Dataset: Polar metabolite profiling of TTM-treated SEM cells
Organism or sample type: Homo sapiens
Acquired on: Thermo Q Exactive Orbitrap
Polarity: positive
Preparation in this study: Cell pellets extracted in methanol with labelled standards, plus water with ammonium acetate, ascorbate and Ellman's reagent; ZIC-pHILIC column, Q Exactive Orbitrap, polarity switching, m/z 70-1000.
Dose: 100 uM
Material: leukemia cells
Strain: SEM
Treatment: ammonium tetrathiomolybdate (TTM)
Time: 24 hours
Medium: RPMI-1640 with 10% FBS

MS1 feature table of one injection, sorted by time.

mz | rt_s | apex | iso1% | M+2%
138.123 | 336 | 1.4e5 | - | -
185.086 | 336 | 1.4e5 | - | -
328.140 | 336 | 1.2e5 | - | -
251.047 | 336 | 1.2e5 | - | -
159.121 | 336 | 1.2e5 | - | -
190.051 | 337 | 1.6e5 | - | -
123.092 | 337 | 1.2e5 | - | -
336.130 | 337 | 1.2e5 | - | -
870.949 | 337 | 1.1e5 | - | -
448.365 | 337 | 1.1e5 | - | -
80.050 | 337 | 1.0e5 | - | -
305.135 | 337 | 9.9e4 | - | -
172.061 | 339 | 7.8e5 | - | -
195.077 | 339 | 3.9e5 | - | -
186.089 | 339 | 1.8e5 | - | -
496.423 | 339 | 1.0e5 | - | -
232.095 | 339 | 9.8e4 | - | -
570.459 | 339 | 8.6e4 | - | -
150.077 | 340 | 6.3e5 | - | -
132.066 | 340 | 2.9e5 | - | -
131.082 | 340 | 2.0e5 | - | -
176.140 | 341 | 6.3e5 | - | -
84.064 | 341 | 1.3e5 | - | -
663.456 | 341 | 1.2e5 | - | -
191.082 | 341 | 1.1e5 | - | -
347.146 | 341 | 1.0e5 | - | -
816.934 | 342 | 6.0e5 | - | -
157.070 | 342 | 9.1e4 | - | -
118.091 | 343 | 2.0e5 | - | -
98.072 | 344 | 2.4e5 | - | -
129.105 | 346 | 6.9e5 | - | -
325.104 | 346 | 1.0e5 | - | -
372.130 | 346 | 9.9e4 | - | -
293.197 | 346 | 9.8e4 | - | -
263.103 | 347 | 5.1e5 | - | -
325.121 | 347 | 3.7e5 | - | -
253.119 | 347 | 1.9e5 | - | -
200.104 | 347 | 1.9e5 | - | -
424.110 | 347 | 1.6e5 | - | -
282.118 | 347 | 1.4e5 | - | -
